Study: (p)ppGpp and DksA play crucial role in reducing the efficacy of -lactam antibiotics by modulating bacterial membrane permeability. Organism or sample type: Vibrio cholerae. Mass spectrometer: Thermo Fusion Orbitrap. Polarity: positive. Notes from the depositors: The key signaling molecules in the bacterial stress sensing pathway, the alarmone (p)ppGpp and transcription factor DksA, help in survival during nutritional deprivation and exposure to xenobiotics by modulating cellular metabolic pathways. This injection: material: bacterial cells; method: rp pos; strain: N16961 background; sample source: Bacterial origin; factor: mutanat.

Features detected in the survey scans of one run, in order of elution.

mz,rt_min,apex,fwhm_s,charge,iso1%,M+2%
251.2370,3.41,4.8e3,14,-,-,-
297.2789,3.41,4.4e3,51,-,-,-
313.2141,3.41,4.4e3,27,-,-,-
207.2108,3.41,4.3e3,18,-,-,-
124.1203,3.41,3.1e3,16,-,-,-
306.0809,3.44,3.1e4,7,-,-,-
375.1016,3.44,5.6e3,144,-,-,-
285.2426,3.44,4.6e3,28,-,-,-
272.2302,3.44,3.7e3,21,-,-,-
233.1496,3.47,1.9e4,7,-,-,-
173.1173,3.47,1.2e4,477,-,-,-
374.1034,3.47,9.6e3,23,-,-,-
149.1325,3.47,8.2e3,253,-,-,-
74.0683,3.47,6.4e3,147,-,-,-
303.1664,3.47,5.2e3,12,-,-,-
100.0394,3.47,5.0e3,76,-,-,-
81.0530,3.47,4.0e3,18,-,-,-
203.1067,3.47,3.9e3,27,-,-,-
205.1951,3.50,2.0e4,443,-,-,-
259.0925,3.50,1.8e4,9,-,-,-
159.1380,3.50,1.2e4,197,-,-,-
391.1825,3.50,8.2e3,9,-,-,-
333.1770,3.50,8.2e3,27,-,-,-
375.1877,3.50,8.0e3,7,-,-,-
203.1431,3.50,4.6e3,37,-,-,-
201.1122,3.50,3.9e3,14,-,-,-
211.2057,3.53,9.4e3,80,-,-,-
237.1848,3.53,6.6e3,41,-,-,-
177.0071,3.53,6.1e3,76,-,-,-
346.1611,3.53,5.1e3,7,-,-,-
173.0801,3.53,4.8e3,58,-,-,-
301.1411,3.56,1.4e4,128,-,-,-
468.1021,3.56,6.2e3,50,-,-,-
193.1205,3.56,5.7e3,44,-,-,-
175.1481,3.56,5.4e3,25,-,-,-
442.3011,3.56,5.3e3,32,-,-,-
251.0639,3.59,2.7e4,7,-,-,-
680.1102,3.59,2.0e4,35,-,-,-
140.0319,3.59,1.0e4,35,-,-,-
115.0390,3.59,8.0e3,66,-,-,-
225.1824,3.59,8.0e3,74,-,-,-
520.1391,3.59,5.9e3,101,-,-,-
117.0547,3.59,5.5e3,62,-,-,-
464.1306,3.59,5.2e3,25,-,-,-
142.1672,3.59,5.2e3,58,-,-,-
136.0758,3.59,4.9e3,16,-,-,-
383.1677,3.59,4.7e3,78,-,-,-
130.9652,3.62,2.2e4,199,-,-,-
184.0581,3.62,9.6e3,44,-,-,-
305.2687,3.62,7.1e3,200,-,-,-
282.2793,3.62,5.5e3,62,-,-,-
88.0395,3.62,4.1e3,19,-,-,-
158.1257,3.62,3.9e3,21,-,-,-
238.0791,3.62,3.3e3,18,-,-,-
198.9849,3.65,2.0e4,82,-,-,-
221.1900,3.65,1.3e4,468,-,-,-
183.1015,3.65,9.8e3,25,-,-,-
256.0792,3.65,7.4e3,19,-,-,-
276.1079,3.65,7.1e3,41,-,-,-
118.0500,3.65,6.5e3,50,-,-,-
666.2832,3.65,6.0e3,11,-,-,-
267.2320,3.65,5.3e3,12,-,-,-
594.1581,3.65,4.8e3,37,-,-,-
362.1388,3.65,4.7e3,11,-,-,-
203.1278,3.65,4.4e3,39,-,-,-
81.0449,3.65,4.4e3,23,-,-,-
142.1308,3.65,3.9e3,11,-,-,-
314.0918,3.67,4.0e4,7,-,-,-
234.0972,3.67,3.5e4,25,-,-,-
453.2143,3.67,3.0e4,7,-,-,-
535.1883,3.67,2.5e4,7,-,-,-
304.1504,3.67,8.2e3,9,-,-,-
76.0395,3.67,7.5e3,211,-,-,-
159.0652,3.67,6.1e3,60,-,-,-
93.0128,3.67,6.0e3,76,-,-,-
160.0969,3.67,5.7e3,82,-,-,-
211.1329,3.67,5.1e3,46,-,-,-
161.1173,3.67,5.0e3,101,-,-,-
278.1833,3.67,4.2e3,9,-,-,-
194.1621,3.67,4.1e3,48,-,-,-
136.0618,3.70,4.3e4,9,-,-,-
269.1014,3.70,3.8e4,7,-,-,-
290.0860,3.70,3.7e4,7,-,-,-
165.0910,3.70,3.1e4,7,-,-,-
319.1137,3.70,5.8e3,7,-,-,-
116.0166,3.70,3.8e3,11,-,-,-
272.2301,3.70,3.4e3,11,-,-,-
111.0442,3.73,1.2e4,198,-,-,-
123.0805,3.73,8.1e3,172,-,-,-
702.0923,3.73,7.8e3,30,-,-,-
280.9937,3.73,5.7e3,37,-,-,-
280.0967,3.73,4.0e3,19,-,-,-
141.0547,3.73,3.9e3,19,-,-,-
129.0547,3.76,3.3e4,9,-,-,-
159.9692,3.76,9.0e3,195,-,-,-
455.4072,3.76,8.7e3,82,-,-,-
449.1215,3.76,6.1e3,71,-,-,-
241.9540,3.76,5.5e3,48,-,-,-
83.0493,3.76,5.4e3,14,-,-,-
394.3470,3.76,5.2e3,48,-,-,-
143.0816,3.76,4.2e3,57,-,-,-
255.1955,3.76,3.9e3,35,-,-,-
165.0910,3.79,3.6e4,12,-,-,-
346.0548,3.79,1.6e4,21,-,-,-
276.1554,3.79,1.2e4,7,-,-,-
226.1591,3.79,5.7e3,27,-,-,-
348.1596,3.79,5.2e3,19,-,-,-
136.9896,3.79,4.8e3,11,-,-,-
104.0707,3.79,4.3e3,37,-,-,-
526.6411,3.82,3.9e4,18,-,-,-
664.2311,3.82,1.6e4,7,-,-,-
527.1426,3.82,1.2e4,21,-,-,-
129.0659,3.82,7.2e3,126,-,-,-
163.0605,3.82,7.0e3,43,-,-,-
131.0704,3.82,6.2e3,213,-,-,-
203.0163,3.82,5.7e3,21,-,-,-
197.1171,3.82,4.4e3,53,-,-,-
219.1339,3.85,3.1e4,5,-,-,-
178.9638,3.85,8.5e3,159,-,-,-
159.1016,3.85,7.9e3,44,-,-,-
691.1023,3.85,7.5e3,35,-,-,-
575.1250,3.88,4.6e4,7,1,15,-
385.0571,3.88,4.3e4,7,-,-,-
400.0313,3.88,4.2e4,7,-,-,-
551.3052,3.88,1.9e4,7,-,-,-
356.1566,3.88,1.9e4,7,-,-,-
337.0631,3.88,1.5e4,7,-,-,-
405.1250,3.88,1.4e4,23,-,-,-
430.0885,3.88,1.2e4,9,-,-,-
621.1213,3.88,1.1e4,7,-,-,-
625.1428,3.88,1.1e4,7,-,-,-
137.0598,3.88,1.0e4,255,-,-,-
399.0460,3.88,7.3e3,7,-,-,-
347.1927,3.88,7.0e3,19,-,-,-
251.2007,3.88,4.9e3,21,-,-,-
153.0408,3.91,3.0e4,7,-,-,-
314.1459,3.91,2.9e4,7,-,-,-
563.6480,3.91,2.7e4,7,-,-,-
429.6075,3.91,1.5e4,7,-,-,-
402.1620,3.91,1.2e4,7,-,-,-
417.0836,3.91,9.9e3,7,-,-,-
290.1709,3.94,3.8e4,7,-,-,-
329.1569,3.94,2.7e4,9,-,-,-
368.0514,3.94,1.2e4,9,-,-,-
564.1495,3.94,7.2e3,7,-,-,-
387.1221,3.97,1.2e4,7,-,-,-
378.0809,4.00,1.8e4,7,-,-,-
180.1019,4.00,6.7e3,16,-,-,-
357.0670,4.00,5.5e3,23,-,-,-
150.1125,4.00,5.1e3,12,-,-,-
173.0808,4.00,4.2e3,12,-,-,-
880.1898,4.03,4.4e4,14,1,33,-
165.0910,4.03,2.6e4,14,-,-,-
260.1605,4.03,1.9e4,9,-,-,-
328.1503,4.03,1.0e4,7,-,-,-
198.0373,4.03,8.6e3,18,-,-,-
77.0599,4.03,8.1e3,94,-,-,-
924.1537,4.03,7.4e3,12,-,-,-
125.1326,4.03,6.6e3,7,-,-,-
210.1125,4.03,5.5e3,14,-,-,-
243.2319,4.03,5.4e3,39,-,-,-
139.0754,4.06,2.4e4,275,-,-,-
902.1720,4.06,1.4e4,14,-,-,-
120.9808,4.06,1.4e4,9,-,-,-
276.1190,4.06,1.3e4,14,-,-,-
605.6758,4.06,1.1e4,18,-,-,-
227.9384,4.06,8.3e3,35,-,-,-
277.2487,4.06,6.0e3,19,-,-,-
520.1390,4.06,4.7e3,11,-,-,-
173.0785,4.09,2.2e4,7,-,-,-
100.1122,4.09,2.1e4,7,-,-,-
151.0966,4.09,1.1e4,142,-,-,-
177.0071,4.09,5.8e3,12,-,-,-
203.1278,4.09,4.8e3,18,-,-,-
468.1015,4.12,1.4e4,9,-,-,-
247.2268,4.12,8.1e3,197,-,-,-
299.2945,4.12,5.9e3,25,-,-,-
218.2196,4.12,5.5e3,19,-,-,-
80.9480,4.12,5.2e3,14,-,-,-
191.1795,4.12,4.9e3,11,-,-,-
93.0128,4.12,3.9e3,18,-,-,-
664.2309,4.15,4.6e4,7,1,35,-
737.3203,4.15,3.3e4,7,-,-,-
195.1232,4.15,2.5e4,11,-,-,-
189.1234,4.15,2.2e4,7,-,-,-
91.0391,4.15,5.5e3,51,-,-,-
164.1363,4.15,5.2e3,12,-,-,-
282.2792,4.15,5.0e3,12,-,-,-
136.1050,4.15,4.8e3,14,-,-,-
100.0394,4.15,4.7e3,18,-,-,-
88.0395,4.15,4.0e3,14,-,-,-
246.2064,4.18,4.4e4,7,-,-,-
334.1610,4.18,3.7e4,11,-,-,-
375.2239,4.18,1.7e4,12,-,-,-
348.1767,4.18,8.0e3,7,-,-,-
302.1718,4.18,7.3e3,19,-,-,-
164.9796,4.18,6.6e3,30,-,-,-
193.0287,4.18,5.6e3,23,-,-,-
606.1774,4.18,4.9e3,12,-,-,-
464.0815,4.21,1.9e4,9,-,-,-
